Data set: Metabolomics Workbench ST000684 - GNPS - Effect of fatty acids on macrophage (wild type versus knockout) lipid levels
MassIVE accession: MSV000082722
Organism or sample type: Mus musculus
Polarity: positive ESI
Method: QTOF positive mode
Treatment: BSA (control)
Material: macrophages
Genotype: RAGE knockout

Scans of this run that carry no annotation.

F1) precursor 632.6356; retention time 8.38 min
```
(252.2674 2.1)
(264.2684 23.9)
(265.2716 7.9)
(266.2746 3.3)
(282.2792 3.1)
(283.2785 1.4)
(368.3898 1.1)
(390.3062 1.3)
(602.6188 1.8)
(614.6198 10.5)
(632.6263 100.0)
```

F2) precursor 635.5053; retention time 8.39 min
```
(250.2566 2.0)
(251.2624 3.0)
(262.2462 4.4)
(263.2455 1.9)
(265.2687 3.8)
(268.2550 2.6)
(268.2698 2.6)
(269.2706 1.9)
(378.3085 3.5)
(533.5097 1.9)
(537.4967 6.8)
(537.5232 12.7)
(562.4064 2.5)
(575.3297 2.0)
(617.6002 28.9)
(618.4289 3.7)
(618.4559 4.2)
(635.4987 100.0)
```

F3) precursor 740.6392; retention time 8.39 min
```
(119.0264 3.2)
(282.2772 2.5)
(287.2356 3.0)
(313.2787 4.6)
(350.3388 2.6)
(467.3744 54.3)
(551.5045 18.5)
(599.4998 15.5)
(625.5191 32.2)
(642.5483 3.2)
(680.5059 5.4)
(705.5831 5.0)
(723.4800 8.1)
(740.6368 100.0)
```

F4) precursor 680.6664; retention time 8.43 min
```
(59.0627 14.8)
(264.2664 1.2)
(439.1996 1.2)
(495.2617 4.1)
(551.3254 5.0)
(565.5237 2.7)
(604.5989 5.2)
(607.3907 6.4)
(622.6145 1.3)
(663.4523 22.3)
(680.6660 100.0)
```

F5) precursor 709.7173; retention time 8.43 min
```
(59.0620 1.7)
(88.1127 20.3)
(264.2684 3.1)
(551.5072 4.1)
(594.5259 1.0)
(604.6011 15.9)
(622.6171 4.8)
(632.6263 3.4)
(650.6270 1.4)
(692.4900 1.2)
(709.7126 100.0)
```

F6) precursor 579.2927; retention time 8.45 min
```
(301.1405 100.0)
(579.2911 16.2)
```

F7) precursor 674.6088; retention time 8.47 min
```
(264.2677 27.5)
(292.3019 7.1)
(341.2823 10.1)
(387.2960 5.2)
(388.2958 6.3)
(389.2989 12.0)
(415.3200 27.5)
(417.3450 6.3)
(626.6201 4.3)
(638.6236 12.7)
(639.5637 26.5)
(656.6318 100.0)
(657.5750 96.6)
(670.6068 5.3)
```

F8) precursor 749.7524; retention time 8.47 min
```
(88.1139 13.1)
(101.1097 7.3)
(102.1276 100.0)
(264.2668 13.3)
(386.2718 17.8)
(430.3424 9.2)
(564.5487 12.7)
(565.5186 7.6)
(608.5677 8.6)
(630.6077 50.3)
(630.6361 29.8)
(631.6238 8.0)
(632.6134 12.8)
(634.5896 15.5)
(648.6126 15.6)
(648.6450 9.5)
(689.4108 12.6)
(689.5084 11.2)
```

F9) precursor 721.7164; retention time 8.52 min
```
(59.0626 22.9)
(74.0970 6.8)
(88.1131 6.2)
(184.0722 11.6)
(451.2190 5.1)
(580.5453 19.8)
(606.5543 100.0)
(623.5048 6.8)
(630.6210 45.6)
(648.6239 7.1)
(705.4980 5.4)
(705.5219 7.4)
```

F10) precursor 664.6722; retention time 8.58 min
```
(495.2651 8.0)
(496.2736 13.7)
(549.4863 100.0)
(552.3353 10.2)
(608.3879 17.2)
(629.5333 14.0)
(629.5742 4.1)
(646.6481 28.5)
(647.6616 21.8)
```

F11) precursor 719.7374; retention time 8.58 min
```
(88.1121 20.4)
(184.0746 2.9)
(340.2963 2.1)
(441.2836 2.1)
(578.5193 9.5)
(604.5392 45.3)
(605.5437 3.1)
(621.4796 3.2)
(621.5068 3.0)
(632.6277 11.9)
(651.6542 2.5)
(659.3847 4.7)
(674.6534 2.6)
(702.5189 2.6)
(719.7314 100.0)
```

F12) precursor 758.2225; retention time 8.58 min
```
(147.0654 1.5)
(184.0710 1.1)
(207.0308 1.6)
(221.0820 3.2)
(266.9992 0.8)
(281.0496 15.0)
(295.1033 1.1)
(326.9656 1.0)
(341.0169 7.2)
(355.0717 5.0)
(415.0322 4.7)
(429.0871 9.3)
(503.1082 13.5)
(758.2212 100.0)
```

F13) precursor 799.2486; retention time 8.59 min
```
(59.0632 9.5)
(149.0214 4.2)
(167.0372 1.7)
(184.0714 2.3)
(280.1674 2.2)
(391.2841 10.0)
(392.2878 6.4)
(592.5811 1.3)
(614.5573 4.1)
(679.5767 1.1)
(737.4297 1.9)
(739.4387 1.7)
(739.4720 1.1)
(740.4539 1.1)
(781.6464 1.9)
(781.6878 2.7)
(796.6932 1.2)
(799.2481 100.0)
```

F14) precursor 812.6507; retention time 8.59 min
```
(184.0748 2.4)
(207.9981 5.0)
(264.2661 7.0)
(341.3016 5.2)
(390.2816 2.6)
(392.2939 6.3)
(421.3658 13.7)
(423.3836 5.5)
(605.5567 3.8)
(614.6246 3.3)
(627.5320 55.1)
(632.6307 13.7)
(671.6290 8.7)
(794.6791 34.3)
(812.6562 100.0)
```

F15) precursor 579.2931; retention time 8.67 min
```
(301.1410 100.0)
(579.2937 14.2)
```

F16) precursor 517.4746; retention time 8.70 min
```
(81.0715 1.2)
(101.1052 0.9)
(123.1161 4.9)
(124.1167 1.3)
(159.0664 1.0)
(239.0784 1.8)
(239.1559 1.1)
(301.1448 1.6)
(432.3826 1.5)
(434.2446 1.2)
(444.3787 1.0)
(444.3982 1.5)
(472.3785 2.0)
(480.9292 6.1)
(480.9517 1.0)
(481.4292 3.1)
(517.4736 100.0)
```

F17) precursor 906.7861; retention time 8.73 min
```
(184.0720 6.2)
(277.2159 12.4)
(491.3738 14.6)
(571.4762 5.6)
(577.5186 53.7)
(589.4854 62.7)
(591.4885 7.6)
(615.4993 88.5)
(633.5052 7.6)
(747.6091 40.2)
(765.6667 52.8)
(819.5278 13.0)
(846.6117 6.2)
(853.7267 19.6)
(863.7281 7.2)
(871.7371 100.0)
(889.7057 6.6)
(889.7443 12.1)
```

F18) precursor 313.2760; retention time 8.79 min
```
(91.0550 74.2)
(149.0227 100.0)
(205.0851 25.1)
(239.0742 5.1)
(313.2752 75.5)
```

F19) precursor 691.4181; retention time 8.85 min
```
(301.1404 34.8)
(413.2674 100.0)
(576.5075 6.1)
(691.4138 38.8)
```

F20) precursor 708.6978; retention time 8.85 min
```
(59.0636 29.9)
(264.2693 2.7)
(632.6320 13.7)
(650.6431 3.2)
(706.4410 1.9)
(708.6959 100.0)
```

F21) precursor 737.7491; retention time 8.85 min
```
(88.1134 36.5)
(264.2682 5.1)
(614.6206 2.7)
(632.6348 29.9)
(650.6432 13.7)
(720.5246 1.6)
(737.7491 100.0)
```

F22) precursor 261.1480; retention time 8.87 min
```
(89.0604 4.2)
(98.9762 100.0)
(99.9820 23.4)
(139.9964 12.7)
(140.0070 5.2)
(141.0032 27.5)
(141.0398 7.9)
(156.1058 11.0)
(159.0033 19.5)
(159.0320 23.7)
(159.9988 5.6)
(160.0339 33.1)
(201.0255 26.6)
(201.0691 6.3)
(202.1162 9.4)
(219.1127 29.4)
(226.1782 16.6)
(242.9730 10.3)
```

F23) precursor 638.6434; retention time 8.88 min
```
(523.4685 100.0)
(620.6204 5.1)
(638.6419 44.5)
```

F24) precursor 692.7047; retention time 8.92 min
```
(59.0629 7.2)
(301.1394 6.8)
(302.1443 5.1)
(413.2656 14.7)
(414.2667 25.9)
(577.5172 100.0)
(675.4906 4.2)
(692.7000 79.6)
```

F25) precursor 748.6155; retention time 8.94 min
```
(184.0721 2.8)
(364.2673 1.7)
(369.3377 1.3)
(385.2770 5.1)
(432.1908 1.5)
(432.3492 11.2)
(492.3725 1.3)
(563.4760 1.5)
(563.5042 1.9)
(607.5565 4.8)
(633.5782 5.2)
(650.5088 3.4)
(650.5356 1.6)
(688.4303 12.1)
(713.6227 1.4)
(731.6481 1.3)
(731.7216 1.8)
(748.6077 100.0)
```

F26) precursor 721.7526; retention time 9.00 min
```
(59.0631 3.2)
(88.1128 25.6)
(184.0697 2.3)
(339.2876 2.3)
(342.3116 2.1)
(397.2754 28.8)
(437.2003 2.5)
(451.2170 3.2)
(580.5408 5.2)
(606.5587 32.3)
(623.4835 4.8)
(634.6520 12.1)
(635.6475 3.0)
(653.6503 5.4)
(686.6213 14.9)
(704.5991 2.6)
(704.6268 4.1)
(721.7487 100.0)
```

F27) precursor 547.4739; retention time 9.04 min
```
(123.1176 1.0)
(135.1204 1.0)
(147.1178 0.6)
(210.1838 0.7)
(211.2047 0.9)
(269.2022 0.9)
(301.1379 0.8)
(323.3406 0.6)
(446.1643 1.3)
(487.1899 0.7)
(515.5367 0.5)
(529.5503 2.3)
(530.3715 4.0)
(530.4129 0.5)
(530.4373 0.9)
(547.4733 100.0)
```

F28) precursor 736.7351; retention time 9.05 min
```
(88.1131 10.1)
(179.0005 23.5)
(184.0710 11.2)
(431.2851 41.5)
(433.2586 6.0)
(551.5062 19.2)
(635.6521 6.7)
(683.5524 8.2)
(683.5745 8.7)
(687.6369 5.3)
(701.3994 4.6)
(701.5741 100.0)
(701.6652 5.7)
(719.5206 36.1)
(719.5861 22.1)
(719.6954 5.5)
(736.7429 54.5)
```

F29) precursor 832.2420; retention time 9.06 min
```
(147.0637 0.9)
(184.0723 1.2)
(207.0336 0.9)
(221.0846 4.1)
(266.9957 1.5)
(281.0516 7.6)
(295.1005 1.4)
(341.0204 2.9)
(355.0712 20.1)
(400.9816 0.8)
(415.0386 1.7)
(429.0925 3.9)
(503.1046 3.6)
(577.1259 1.5)
(691.6605 13.0)
(772.6165 1.0)
(832.2404 100.0)
```

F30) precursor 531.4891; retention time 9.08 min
```
(81.0729 0.6)
(123.1167 4.2)
(413.2625 0.5)
(449.3615 0.7)
(458.4003 2.7)
(494.9421 4.4)
(495.4425 2.3)
(529.8032 1.1)
(531.4874 100.0)
```

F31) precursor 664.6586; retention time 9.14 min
```
(264.2673 25.0)
(282.2785 4.7)
(496.2684 5.7)
(549.4863 66.5)
(552.3312 6.5)
(608.3942 10.4)
(628.6370 9.2)
(629.5302 6.1)
(646.6481 100.0)
(647.6650 4.2)
(664.6488 83.6)
```

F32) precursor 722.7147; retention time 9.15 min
```
(59.0624 7.8)
(88.1120 5.3)
(607.5648 52.1)
(646.6370 2.7)
(655.6337 4.1)
(663.4296 4.2)
(663.4662 5.5)
(664.6431 5.7)
(669.6628 2.7)
(673.6542 4.4)
(680.6171 5.4)
(687.6019 4.4)
(687.6818 6.9)
(687.7202 4.1)
(705.4916 22.5)
(705.6657 6.2)
(705.7144 8.2)
(722.7133 100.0)
```

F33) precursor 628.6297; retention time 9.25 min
```
(313.2710 14.9)
(341.3052 11.4)
(350.3429 4.6)
(369.3361 28.7)
(383.3132 6.8)
(411.3432 9.9)
(593.5856 100.0)
(610.6001 4.3)
(611.5959 38.7)
```

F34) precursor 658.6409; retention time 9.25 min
```
(360.3514 14.9)
(640.6277 100.0)
(658.6469 73.7)
```

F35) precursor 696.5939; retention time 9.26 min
```
(59.0626 1.5)
(311.2572 1.9)
(313.2731 3.2)
(339.2889 2.3)
(397.3698 3.6)
(423.3830 4.7)
(425.3957 3.8)
(581.5402 12.8)
(637.6713 1.0)
(661.6120 21.9)
(679.6300 3.0)
(696.5969 100.0)
```

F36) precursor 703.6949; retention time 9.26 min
```
(184.0716 100.0)
(313.2671 5.0)
(340.2885 7.0)
(344.2561 8.2)
(562.5224 5.6)
(601.5339 4.7)
(605.5417 33.4)
(643.4579 4.8)
(643.6818 19.8)
(668.6725 4.9)
(671.6065 4.9)
(685.5667 11.2)
```

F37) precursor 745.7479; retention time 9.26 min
```
(88.0773 4.5)
(88.1130 37.6)
(184.0718 3.2)
(600.5270 4.9)
(604.5282 14.4)
(604.5641 3.9)
(630.5297 3.9)
(630.5661 14.3)
(641.6619 2.7)
(647.5190 6.7)
(657.6053 2.7)
(680.6150 7.2)
(685.4189 5.2)
(713.6954 2.8)
(727.7182 8.9)
(728.4765 2.9)
(728.6784 5.0)
(745.7402 100.0)
```

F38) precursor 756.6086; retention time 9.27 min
```
(337.2411 15.9)
(397.2911 1.9)
(416.3071 1.1)
(641.6011 1.3)
(696.5848 26.0)
(697.4760 1.7)
(756.6054 100.0)
```

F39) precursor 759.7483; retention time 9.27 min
```
(102.0938 27.8)
(102.1292 27.4)
(184.0714 73.5)
(337.2372 18.8)
(575.4926 23.5)
(575.5140 23.5)
(605.5422 42.2)
(605.5856 18.1)
(640.6299 74.5)
(640.6553 14.0)
(658.6549 100.0)
(696.5730 46.9)
(696.6143 22.7)
(699.4726 16.2)
(700.6580 26.0)
(701.6595 13.0)
(741.7313 26.7)
(741.7578 18.4)
```

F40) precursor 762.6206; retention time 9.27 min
```
(184.0717 7.0)
(577.5176 22.8)
(680.6186 100.0)
(702.6057 8.3)
```

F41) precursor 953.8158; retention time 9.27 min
```
(149.0219 8.6)
(279.1590 25.4)
(360.3540 6.4)
(640.6288 100.0)
(675.6429 5.0)
(675.6700 12.6)
(675.6956 4.5)
(680.6340 4.3)
```

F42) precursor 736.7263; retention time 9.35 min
```
(179.0002 18.2)
(184.0724 6.7)
(431.2821 36.1)
(449.2893 4.0)
(551.5016 16.4)
(683.5668 12.8)
(687.6599 5.6)
(701.5766 100.0)
(701.6821 5.7)
(718.5954 4.9)
(719.5828 16.8)
(719.7155 5.0)
(736.7257 63.8)
```

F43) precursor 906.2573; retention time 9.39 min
```
(207.0305 1.0)
(221.0842 2.9)
(266.9956 0.8)
(281.0501 3.4)
(295.1028 1.2)
(341.0171 4.2)
(355.0702 10.9)
(415.0409 1.2)
(429.0886 17.2)
(503.1068 1.8)
(577.1360 0.7)
(889.2188 0.7)
(906.2594 100.0)
```

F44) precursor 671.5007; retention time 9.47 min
```
(197.0797 17.2)
(532.4982 10.1)
(551.4997 73.5)
(573.4836 100.0)
(669.3173 4.4)
```

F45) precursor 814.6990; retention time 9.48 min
```
(149.1319 4.5)
(197.0803 76.0)
(198.0833 34.5)
(199.0847 7.9)
(237.1096 5.4)
(629.5501 9.7)
(765.6055 4.7)
(779.6199 13.4)
(797.6309 100.0)
```

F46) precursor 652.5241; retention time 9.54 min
```
(537.5010 100.0)
(617.6266 5.7)
(634.6447 5.4)
(635.4888 5.2)
(635.6395 16.3)
```

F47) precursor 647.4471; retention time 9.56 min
```
(347.1775 2.0)
(385.2319 1.2)
(441.2851 3.2)
(549.4875 5.3)
(591.3842 0.8)
(591.4158 0.5)
(605.6270 0.8)
(615.5590 0.7)
(615.6135 1.0)
(629.5987 1.0)
(629.6259 2.9)
(645.3863 0.9)
(647.4535 100.0)
```

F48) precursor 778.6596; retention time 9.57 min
```
(221.0471 19.4)
(237.0417 5.0)
(461.2944 6.4)
(473.3304 31.2)
(489.3234 5.2)
(715.4423 4.2)
(725.6095 12.9)
(743.6182 100.0)
(760.7379 5.4)
(761.6283 11.5)
(778.6536 94.9)
```

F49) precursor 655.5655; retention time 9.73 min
```
(255.2103 10.4)
(261.0445 6.0)
(301.1368 5.9)
(377.1250 13.4)
(511.4524 7.5)
(540.5066 4.5)
(551.5032 100.0)
(557.4556 5.0)
(557.5178 10.3)
(582.2466 6.3)
(588.5881 6.3)
(595.5297 5.1)
(606.6171 7.5)
(620.6381 6.7)
(637.6345 7.5)
(637.6531 5.1)
(638.4705 5.9)
(638.6223 11.2)
```

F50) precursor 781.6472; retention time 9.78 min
```
(166.0598 1.2)
(181.0852 2.1)
(221.1147 0.9)
(222.0488 0.9)
(223.0437 1.9)
(390.3062 1.2)
(475.3326 1.6)
(476.3288 2.3)
(536.4756 1.0)
(708.6680 2.8)
(728.6195 1.3)
(728.7466 1.0)
(743.4531 2.3)
(746.6275 12.7)
(746.6656 1.6)
(763.6320 0.9)
(764.6239 1.7)
(781.6508 100.0)
```

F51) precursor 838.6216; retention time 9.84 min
```
(653.5433 100.0)
(761.5065 30.0)
(773.5380 23.8)
(791.5486 16.8)
(838.6167 96.5)
```

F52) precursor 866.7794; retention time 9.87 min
```
(451.3792 2.0)
(467.3761 1.9)
(547.4745 1.3)
(551.5020 16.0)
(565.5241 1.6)
(575.5031 11.5)
(577.5239 2.0)
(579.5352 6.3)
(593.5152 13.3)
(681.5801 13.6)
(682.5925 1.4)
(806.5990 8.3)
(808.5878 1.4)
(813.8376 1.4)
(831.7300 1.1)
(849.7439 2.9)
(849.8192 1.3)
(866.7881 100.0)
```

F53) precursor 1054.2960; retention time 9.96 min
```
(184.0729 1.2)
(207.0303 0.8)
(221.0841 2.6)
(281.0507 5.4)
(295.1028 1.1)
(341.0191 2.0)
(355.0696 10.7)
(369.1220 1.1)
(415.0375 1.6)
(429.0903 5.5)
(503.1067 5.5)
(577.1233 1.5)
(885.6716 0.7)
(1037.2889 1.3)
(1054.2981 100.0)
```

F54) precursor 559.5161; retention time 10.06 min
```
(59.0628 0.9)
(123.1159 4.2)
(162.9480 1.6)
(222.0138 1.0)
(264.2673 1.1)
(314.2805 1.3)
(404.3120 0.9)
(417.3119 9.3)
(417.8120 2.2)
(417.8407 0.8)
(418.3147 1.5)
(522.9829 3.8)
(523.4732 1.7)
(525.8950 3.2)
(525.9203 1.1)
(542.9185 1.4)
(557.7225 1.7)
(559.5191 100.0)
```

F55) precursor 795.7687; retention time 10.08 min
```
(495.4377 9.6)
(496.4441 17.1)
(521.4568 47.0)
(522.4595 92.4)
(523.4706 53.0)
(524.4751 100.0)
(536.4801 5.7)
(549.4874 37.6)
(550.4908 90.0)
(551.5051 8.0)
(552.5070 16.3)
(578.5231 12.0)
(722.6836 9.2)
```

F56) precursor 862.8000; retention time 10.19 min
```
(724.6949 59.3)
(827.7629 100.0)
```

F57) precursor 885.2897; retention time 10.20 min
```
(579.8244 2.9)
(580.8275 35.4)
(581.8344 21.3)
(582.8322 1.8)
(611.8808 1.8)
(612.8820 21.8)
(613.8915 8.8)
(885.2889 100.0)
```

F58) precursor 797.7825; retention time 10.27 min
```
(523.4723 17.2)
(524.4755 28.9)
(551.5036 8.3)
(552.5074 18.0)
(658.6509 1.2)
(724.6984 4.8)
(797.7748 100.0)
```

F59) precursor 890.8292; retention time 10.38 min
```
(752.7239 58.9)
(855.7863 100.0)
```

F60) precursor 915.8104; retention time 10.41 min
```
(610.8715 41.6)
(611.8763 100.0)
(612.8824 94.1)
(613.8887 62.1)
(614.8944 13.4)
(913.4066 4.0)
```

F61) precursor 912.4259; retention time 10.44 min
```
(606.8447 8.5)
(607.8517 82.1)
(608.8597 100.0)
(609.8663 97.2)
(610.8720 72.0)
(611.8782 53.9)
(612.8840 32.2)
(613.8892 13.6)
```

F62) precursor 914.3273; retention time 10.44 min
```
(608.8588 5.7)
(609.8656 45.8)
(610.8721 51.9)
(611.8779 42.6)
(612.8841 25.7)
(613.8912 11.2)
(914.3246 100.0)
```

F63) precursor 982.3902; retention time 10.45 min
```
(88.1137 8.9)
(341.0249 4.5)
(429.0918 14.8)
(505.0977 6.3)
(673.5306 7.3)
(699.5333 7.0)
(919.6051 7.5)
(922.2773 27.8)
(922.3229 26.6)
(922.3807 5.3)
(923.3050 46.4)
(923.3369 19.4)
(924.3140 100.0)
(924.5939 4.3)
(964.8420 8.7)
(982.3926 39.5)
```

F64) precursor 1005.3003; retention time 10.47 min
```
(920.2872 16.8)
(923.3043 100.0)
(1005.3062 87.6)
```

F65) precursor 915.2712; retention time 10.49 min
```
(609.8674 8.1)
(610.8735 95.1)
(611.8802 100.0)
(612.8850 60.4)
(613.8884 25.1)
(830.7282 21.6)
```

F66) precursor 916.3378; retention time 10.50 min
```
(610.8743 3.8)
(611.8796 40.4)
(612.8859 38.1)
(613.8931 14.6)
(614.8939 1.7)
(831.7347 2.0)
(916.3426 100.0)
```

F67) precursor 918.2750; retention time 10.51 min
```
(612.8840 10.7)
(613.8926 100.0)
(614.8969 11.8)
```

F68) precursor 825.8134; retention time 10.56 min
```
(523.4726 1.8)
(524.4763 3.0)
(551.5038 20.1)
(552.5068 32.3)
(580.5378 2.9)
(686.6810 1.3)
(752.7282 5.1)
(825.8070 100.0)
```

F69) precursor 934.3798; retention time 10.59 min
```
(102.1271 7.5)
(587.5342 5.3)
(613.8882 21.9)
(629.9252 40.7)
(630.9247 4.3)
(649.5094 4.3)
(780.7578 18.9)
(827.6721 4.4)
(857.6945 3.3)
(870.8254 9.0)
(883.7812 3.5)
(883.8162 15.6)
(883.8528 6.8)
(899.7365 3.5)
(899.7706 7.8)
(916.9200 3.3)
(917.7972 15.2)
(934.3851 100.0)
```

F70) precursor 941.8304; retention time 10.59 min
```
(59.0627 1.1)
(604.5362 1.1)
(641.5446 1.0)
(642.5667 1.4)
(855.7350 1.2)
(856.7429 23.7)
(857.7532 1.1)
(859.7427 1.0)
(881.7565 10.9)
(883.7620 4.9)
(883.7952 2.4)
(924.8204 1.8)
(941.8295 100.0)
```

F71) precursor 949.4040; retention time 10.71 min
```
(612.8843 16.2)
(613.8885 8.4)
(643.9446 2.1)
(644.9399 33.0)
(645.9515 16.3)
(646.9379 1.3)
(671.4432 1.9)
(671.4722 3.1)
(828.8375 1.5)
(889.4029 2.6)
(889.7682 1.7)
(913.4387 1.5)
(914.8474 2.1)
(914.8755 2.2)
(932.8474 1.7)
(932.9330 1.3)
(949.4038 100.0)
```

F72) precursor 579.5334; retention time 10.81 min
```
(301.1411 100.0)
(579.5349 83.1)
```

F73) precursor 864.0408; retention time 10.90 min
```
(563.5396 44.0)
(564.5425 85.6)
(577.5197 10.7)
(578.5217 13.9)
(589.5555 44.2)
(590.5588 100.0)
(591.5699 7.2)
(604.5312 4.8)
(846.7926 15.3)
(846.8275 6.5)
```

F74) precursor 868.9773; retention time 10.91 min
```
(579.5347 41.3)
(580.5376 92.8)
(581.5400 100.0)
```
